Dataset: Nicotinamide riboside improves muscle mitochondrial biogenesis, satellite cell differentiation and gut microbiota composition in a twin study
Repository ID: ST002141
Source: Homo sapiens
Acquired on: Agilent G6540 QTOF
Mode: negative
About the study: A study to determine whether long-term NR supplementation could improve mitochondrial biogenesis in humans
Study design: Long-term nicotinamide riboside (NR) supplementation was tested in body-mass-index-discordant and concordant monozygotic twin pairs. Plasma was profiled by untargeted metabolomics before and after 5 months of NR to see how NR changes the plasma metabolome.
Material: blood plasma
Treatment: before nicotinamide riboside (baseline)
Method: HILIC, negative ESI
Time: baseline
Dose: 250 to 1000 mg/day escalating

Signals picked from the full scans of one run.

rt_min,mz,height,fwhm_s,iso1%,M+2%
10.05,559.004,8.4e2,7,-,-
10.06,386.988,9.6e2,6,-,-
10.07,318.986,1.1e3,29,-,-
10.08,314.990,1.2e3,19,-,-
10.08,300.993,1.0e3,9,-,-
10.08,350.992,8.7e2,14,-,-
10.08,180.973,8.3e2,21,-,-
10.09,434.994,1.0e3,8,-,-
10.09,332.997,8.5e2,24,-,-
10.09,340.996,8.2e2,15,-,-
10.09,368.994,8.2e2,4,-,-
10.10,418.994,9.1e2,7,-,-
10.11,663.005,8.2e2,7,-,-
10.12,346.993,8.7e2,13,-,-
10.12,470.995,8.3e2,25,-,-
10.13,455.002,9.0e2,6,-,-
10.13,548.993,8.8e2,13,-,-
10.13,763.008,8.8e2,7,-,-
10.13,552.997,8.2e2,20,-,-
10.14,344.986,1.0e3,10,-,-
10.15,406.994,9.4e2,30,-,-
10.15,374.989,8.7e2,13,-,-
10.15,480.991,8.5e2,4,-,-
10.16,338.990,9.7e2,9,-,-
10.16,490.993,9.2e2,29,-,-
10.17,388.993,8.4e2,13,-,-
10.19,458.990,9.3e2,13,-,-
10.19,540.996,8.2e2,31,-,-
10.20,408.992,1.3e3,10,-,-
10.21,338.996,9.0e2,4,-,-
10.21,228.991,8.4e2,24,-,-
10.23,350.996,8.8e2,6,-,-
10.23,438.994,8.5e2,7,-,-
10.24,524.998,8.6e2,42,-,-
10.24,318.984,8.5e2,12,-,-
10.26,517.001,8.2e2,11,-,-
10.27,180.988,8.7e2,24,-,-
10.29,268.986,9.4e2,17,-,-
10.30,630.998,8.2e2,6,-,-
10.31,408.992,9.1e2,11,-,-
10.33,386.992,1.1e3,13,-,-
10.34,478.998,8.3e2,6,-,-
10.34,420.995,8.2e2,35,-,-
10.34,296.999,8.2e2,7,-,-
10.36,276.991,9.9e2,5,-,-
10.37,374.988,9.0e2,12,-,-
10.37,492.996,8.8e2,10,-,-
10.37,564.996,8.5e2,13,-,-
10.38,540.993,9.7e2,8,-,-
10.38,452.995,9.5e2,31,-,-
10.38,575.000,9.0e2,26,-,-
10.38,549.000,8.4e2,13,-,-
10.38,643.002,8.4e2,4,-,-
10.39,472.993,8.4e2,12,-,-
10.39,256.987,8.3e2,30,-,-
10.40,314.989,9.1e2,15,-,-
10.40,458.995,8.2e2,5,-,-
10.41,439.000,9.8e2,10,-,-
10.41,418.993,9.1e2,12,-,-
10.41,176.998,8.5e2,3,-,-
10.45,318.987,8.7e2,15,-,-
10.46,514.999,8.9e2,23,-,-
10.46,524.996,8.2e2,6,-,-
10.47,350.992,1.0e3,26,-,-
10.47,456.994,9.8e2,11,-,-
10.47,597.000,8.2e2,8,-,-
10.48,230.988,9.9e2,15,-,-
10.50,308.996,1.1e3,9,-,-
10.50,472.999,1.1e3,18,-,-
10.50,438.997,9.1e2,6,-,-
10.50,376.989,8.9e2,13,-,-
10.51,500.994,1.0e3,20,-,-
10.52,396.994,9.6e2,20,-,-
10.52,352.988,9.3e2,6,-,-
10.53,334.994,9.9e2,4,-,-
10.53,268.988,9.2e2,7,-,-
10.53,642.998,8.8e2,7,-,-
10.54,440.996,1.2e3,36,-,-
10.54,324.990,9.8e2,5,-,-
10.54,280.986,9.4e2,29,-,-
10.54,490.997,8.9e2,10,-,-
10.57,180.974,1.2e3,17,-,-
10.57,180.989,9.0e2,9,-,-
10.58,586.996,8.8e2,7,-,-
10.58,660.999,8.5e2,10,-,-
10.60,400.993,9.5e2,28,-,-
10.60,536.997,8.2e2,13,-,-
10.61,318.986,1.1e3,10,-,-
10.61,154.974,9.7e2,20,-,-
10.62,671.001,8.6e2,12,-,-
10.62,605.001,8.3e2,21,-,-
10.64,262.993,8.2e2,10,-,-
10.65,434.995,1.0e3,36,-,-
10.65,268.988,1.0e3,7,-,-
10.65,506.996,9.2e2,9,-,-
10.65,230.988,8.4e2,17,-,-
10.66,376.994,8.8e2,7,-,-
10.69,894.943,8.9e2,5,-,-
10.69,307.000,8.9e2,11,-,-
10.69,476.994,8.2e2,8,-,-
10.73,344.980,8.3e2,7,-,-
10.74,596.998,8.6e2,7,-,-
10.74,537.001,8.4e2,5,-,-
10.75,340.991,9.9e2,6,-,-
10.76,374.992,1.1e3,23,-,-
10.76,386.990,8.2e2,5,-,-
10.78,342.982,9.0e2,5,-,-
10.78,366.997,8.4e2,6,-,-
10.79,454.994,8.3e2,21,-,-
10.80,374.998,9.2e2,3,-,-
10.80,402.993,9.1e2,8,-,-
10.81,302.990,8.4e2,12,-,-
10.82,390.992,8.7e2,6,-,-
10.82,601.004,8.5e2,5,-,-
10.83,266.988,8.8e2,7,-,-
10.85,610.999,1.0e3,10,-,-
10.85,546.999,9.9e2,16,-,-
10.86,324.994,9.8e2,10,-,-
10.86,262.992,9.7e2,9,-,-
10.86,336.996,9.0e2,6,-,-
10.86,733.000,8.7e2,8,-,-
10.88,519.000,1.0e3,3,-,-
10.88,503.003,9.8e2,6,-,-
10.88,568.995,9.4e2,8,-,-
10.88,461.002,8.2e2,4,-,-
10.89,641.005,9.8e2,6,-,-
10.89,589.007,9.2e2,5,-,-
10.90,488.995,1.1e3,20,-,-
10.90,339.003,1.0e3,14,-,-
10.90,430.997,9.6e2,6,-,-
10.90,699.002,8.7e2,19,-,-
10.90,298.998,8.6e2,14,-,-
10.90,448.995,8.5e2,17,-,-
10.90,675.004,8.2e2,15,-,-
10.91,480.992,1.1e3,11,-,-
10.91,350.990,1.0e3,4,-,-
10.92,522.995,1.1e3,10,-,-
10.92,450.995,1.1e3,4,-,-
10.92,603.001,9.4e2,3,-,-
10.92,470.999,8.9e2,8,-,-
10.92,679.008,8.8e2,10,-,-
10.93,473.001,1.2e3,10,-,-
10.93,322.995,1.1e3,10,-,-
10.94,540.999,1.2e3,4,-,-
10.94,330.998,9.5e2,9,-,-
10.94,567.000,9.5e2,9,-,-
10.94,590.991,9.2e2,5,-,-
10.94,438.996,9.2e2,17,-,-
10.94,413.003,9.1e2,9,-,-
10.94,696.998,9.0e2,12,-,-
10.94,729.005,8.8e2,12,-,-
10.95,550.989,1.1e3,7,-,-
10.95,508.999,9.5e2,6,-,-
10.96,478.985,1.1e3,5,-,-
10.96,476.994,1.1e3,6,-,-
10.96,624.999,1.0e3,17,-,-
10.96,332.999,9.9e2,12,-,-
10.96,669.004,9.2e2,14,-,-
10.96,610.993,8.8e2,12,-,-
10.96,811.007,8.4e2,8,-,-
10.97,346.995,1.2e3,34,-,-
10.97,420.994,1.1e3,6,-,-
10.97,548.997,1.1e3,17,-,-
10.97,242.991,1.1e3,4,-,-
10.97,494.993,9.9e2,16,-,-
10.98,404.996,1.2e3,9,-,-
10.98,256.987,1.2e3,10,-,-
10.98,306.999,1.1e3,13,-,-
10.98,446.995,1.1e3,19,-,-
10.98,640.999,1.1e3,20,-,-
10.98,730.999,1.0e3,18,-,-
10.98,460.996,9.8e2,10,-,-
10.98,591.000,8.8e2,21,-,-
10.98,362.994,8.3e2,5,-,-
10.99,422.996,1.2e3,10,-,-
10.99,680.999,1.1e3,14,-,-
10.99,536.998,1.0e3,14,-,-
11.00,678.999,1.1e3,10,-,-
11.00,769.007,9.7e2,11,-,-
11.00,666.999,9.6e2,12,-,-
11.00,602.996,9.1e2,8,-,-
11.00,672.991,9.0e2,8,-,-
11.00,839.012,8.9e2,7,-,-
11.00,786.998,8.8e2,12,-,-
11.00,744.998,8.4e2,14,-,-
11.01,638.999,1.1e3,23,-,-
11.01,649.001,1.1e3,20,-,-
11.01,612.998,1.1e3,12,-,-
11.01,310.996,1.0e3,9,-,-
11.01,250.993,1.0e3,17,-,-
11.01,676.995,9.4e2,4,-,-
11.02,514.999,1.2e3,16,-,-
11.02,701.007,1.1e3,12,-,-
11.02,424.991,1.0e3,6,-,-
11.02,705.003,9.7e2,18,-,-
11.02,703.002,9.5e2,17,-,-
11.02,937.008,8.9e2,12,-,-
11.02,805.004,8.6e2,14,-,-
11.03,528.998,1.2e3,37,-,-
11.03,366.993,1.1e3,17,-,-
11.03,354.989,1.1e3,4,-,-
11.03,286.995,1.1e3,3,-,-
11.03,749.005,1.0e3,8,-,-
11.03,260.997,9.5e2,10,-,-
11.03,921.007,9.2e2,45,-,-
11.03,316.988,8.4e2,4,-,-
11.04,581.002,1.1e3,4,-,-
11.04,558.999,1.1e3,9,-,-
11.04,398.999,1.0e3,9,-,-
11.04,840.997,9.4e2,9,-,-
11.04,717.003,9.0e2,13,-,-
11.04,691.007,8.8e2,17,-,-
11.05,685.000,1.3e3,7,-,-
11.05,428.999,1.3e3,7,-,-
11.05,590.994,1.2e3,11,-,-
11.05,600.997,1.1e3,22,-,-
11.05,681.001,1.1e3,4,-,-
11.05,658.998,1.1e3,17,-,-
11.05,814.999,1.0e3,12,-,-
11.05,663.005,9.0e2,20,-,-
11.05,777.000,8.5e2,10,-,-
11.06,334.995,1.3e3,12,-,-
11.06,644.996,1.2e3,15,-,-
11.06,320.998,1.1e3,10,-,-
11.06,829.004,1.0e3,67,-,-
11.06,723.003,1.0e3,16,-,-
11.06,611.003,9.7e2,9,-,-
11.06,370.993,9.2e2,6,-,-
11.06,859.008,8.8e2,19,-,-
11.06,674.998,8.4e2,4,-,-
11.07,373.001,1.3e3,6,-,-
11.07,550.999,1.2e3,6,-,-
11.07,588.996,1.2e3,15,-,-
11.07,652.999,1.2e3,34,-,-
11.07,506.993,1.2e3,23,-,-
11.07,336.989,1.1e3,19,-,-
11.07,362.990,1.1e3,6,-,-
11.07,719.002,1.1e3,42,-,-
11.07,737.004,1.1e3,36,-,-
11.07,316.994,1.1e3,4,-,-
11.07,903.009,9.9e2,30,-,-
11.07,857.001,8.8e2,23,-,-
11.07,412.996,8.4e2,7,-,-
11.07,953.005,8.3e2,29,-,-
11.08,755.003,1.3e3,58,-,-
11.08,302.989,1.1e3,14,-,-
11.08,646.998,1.1e3,25,-,-
11.08,881.005,9.4e2,59,-,-
11.08,825.006,9.2e2,10,-,-
11.08,298.993,8.9e2,7,-,-
11.08,877.006,8.9e2,7,-,-
11.08,224.996,8.3e2,7,-,-
11.09,667.000,1.3e3,11,-,-
11.09,608.998,1.1e3,24,-,-
11.09,885.005,9.6e2,20,-,-
11.09,846.997,9.5e2,8,-,-
11.09,803.003,8.9e2,15,-,-
11.09,777.011,8.7e2,6,-,-
11.09,855.003,8.3e2,23,-,-
11.09,283.000,8.2e2,6,-,-
11.10,402.995,1.2e3,33,-,-
11.10,669.005,1.1e3,20,-,-
11.10,763.001,1.1e3,43,-,-
11.10,743.004,9.7e2,20,-,-
11.10,753.004,9.3e2,28,-,-
11.10,352.993,9.3e2,16,-,-
11.10,474.993,9.1e2,18,-,-
11.10,827.003,8.3e2,16,-,-
11.10,901.005,8.2e2,12,-,-
11.11,405.000,1.2e3,7,-,-
11.11,544.986,1.2e3,7,-,-
11.11,687.001,1.1e3,23,-,-
11.11,879.006,8.9e2,17,-,-
11.11,895.003,8.6e2,20,-,-
11.12,306.997,1.3e3,20,-,-
11.12,258.999,1.2e3,13,-,-
11.12,546.998,1.2e3,28,-,-
11.12,392.992,1.1e3,15,-,-
11.12,242.990,1.1e3,4,-,-
11.12,675.005,1.1e3,9,-,-
11.12,841.011,1.0e3,7,-,-
11.12,290.989,1.0e3,9,-,-
11.12,823.004,9.4e2,21,-,-
11.13,462.995,1.2e3,28,-,-
11.13,585.000,1.2e3,23,-,-
11.13,767.006,1.2e3,9,-,-
11.13,464.999,1.2e3,26,-,-
11.13,587.005,1.1e3,11,-,-
11.13,442.991,1.0e3,4,-,-
11.13,927.010,9.6e2,10,-,-
11.13,348.995,9.4e2,27,-,-
11.13,1035.004,9.2e2,15,-,-
11.13,732.997,8.5e2,8,-,-
11.13,957.007,8.3e2,9,-,-
11.14,702.997,1.2e3,11,-,-
11.14,580.996,1.2e3,6,-,-
11.14,624.995,1.1e3,7,-,-
11.14,192.991,1.0e3,18,-,-
11.14,853.014,9.8e2,11,-,-
11.14,240.990,9.2e2,17,-,-
11.15,534.991,1.0e3,6,-,-
11.15,793.004,1.0e3,48,-,-
11.15,246.999,1.0e3,20,-,-
11.15,288.994,9.6e2,24,-,-
11.15,913.011,9.5e2,29,-,-
11.15,791.005,8.9e2,74,-,-
11.15,291.005,8.9e2,5,-,-
11.15,843.005,8.6e2,53,-,-
11.16,380.993,1.2e3,28,-,-
11.16,656.997,1.1e3,18,-,-
11.16,630.999,1.1e3,17,-,-
11.16,286.987,1.1e3,11,-,-
11.16,246.982,1.0e3,7,-,-
11.16,821.010,1.0e3,13,-,-
11.16,785.004,1.0e3,23,-,-
11.17,460.991,1.2e3,10,-,-
11.17,651.001,1.2e3,59,-,-
11.17,520.991,1.1e3,4,-,-
11.17,807.004,1.1e3,32,-,-
11.17,863.003,9.9e2,20,-,-
11.17,767.000,9.8e2,6,-,-
11.17,775.000,9.1e2,12,-,-
11.17,909.007,9.0e2,27,-,-
11.17,891.007,8.5e2,28,-,-
11.17,272.997,8.5e2,4,-,-
11.18,859.018,1.2e3,4,-,-
11.18,549.006,1.2e3,4,-,-
11.18,733.010,9.0e2,3,-,-
11.18,1011.010,8.6e2,34,-,-
11.18,844.997,8.2e2,21,-,-
11.19,428.996,1.2e3,29,-,-
11.19,304.995,1.2e3,10,-,-
11.19,623.001,1.2e3,20,-,-
11.19,388.996,1.2e3,17,-,-
11.19,788.998,1.2e3,22,-,-
11.19,833.014,1.1e3,2,-,-
11.19,378.995,1.1e3,18,-,-
11.19,917.007,1.1e3,32,-,-
11.19,728.996,1.1e3,9,-,-
11.19,783.005,8.9e2,28,-,-
11.19,817.002,8.9e2,22,-,-
11.19,642.995,8.7e2,5,-,-
11.19,821.000,8.5e2,9,-,-
11.19,872.997,8.2e2,4,-,-
11.20,500.993,1.2e3,47,-,-
11.20,665.000,1.2e3,48,-,-
11.20,780.995,1.2e3,4,-,-
11.20,815.002,1.0e3,28,-,-
11.20,744.991,1.0e3,6,-,-
11.20,865.003,9.8e2,54,-,-
11.20,282.999,9.2e2,5,-,-
11.20,900.998,9.0e2,8,-,-
11.20,979.007,8.8e2,47,-,-
11.21,474.997,1.3e3,6,-,-
11.21,568.998,1.2e3,69,-,-
11.21,637.001,1.2e3,24,35,-
11.21,707.002,1.2e3,35,-,-
11.21,424.994,1.2e3,14,-,-
11.21,460.998,1.2e3,11,-,-
11.21,436.998,1.2e3,3,-,-
11.21,811.005,1.1e3,19,-,-
11.21,322.997,1.1e3,4,-,-
11.21,869.005,8.8e2,9,-,-
11.22,471.001,1.2e3,8,-,-
11.22,713.004,1.2e3,35,-,-
11.22,606.997,1.2e3,58,-,-
11.22,610.995,1.2e3,17,-,-
11.22,302.988,1.2e3,7,-,-
11.22,733.002,1.2e3,23,-,-
11.22,362.993,1.2e3,12,-,-
11.22,530.995,1.1e3,17,-,-
11.22,742.999,1.1e3,15,-,-
11.22,716.993,1.0e3,10,-,-
11.22,849.005,9.7e2,64,-,-
11.22,889.006,9.1e2,31,-,-
11.22,971.009,8.6e2,46,-,-
11.23,510.997,1.2e3,30,-,-
11.23,526.996,1.2e3,29,-,-
11.23,494.987,1.1e3,4,-,-
11.23,667.008,1.1e3,5,-,-
11.23,739.002,1.1e3,25,-,-
11.23,668.998,9.6e2,8,-,-
11.24,334.995,1.3e3,13,-,-
11.24,404.993,1.3e3,9,-,-
11.24,751.003,1.2e3,49,-,-
11.24,366.996,1.1e3,6,-,-
11.24,765.003,1.1e3,45,-,-
11.24,752.995,1.0e3,8,-,-
11.25,330.987,1.3e3,10,-,-
11.25,292.987,1.2e3,6,-,-
11.25,628.999,1.2e3,26,-,-
11.25,685.003,1.1e3,24,-,-
11.25,757.009,1.1e3,4,-,-
11.25,861.001,1.0e3,37,-,-
11.25,240.989,1.0e3,6,-,-
11.25,871.007,8.8e2,12,-,-
11.25,901.009,8.2e2,15,-,-
11.26,659.001,1.3e3,43,-,-
11.26,601.006,1.2e3,6,-,-
11.26,722.997,1.1e3,15,-,-
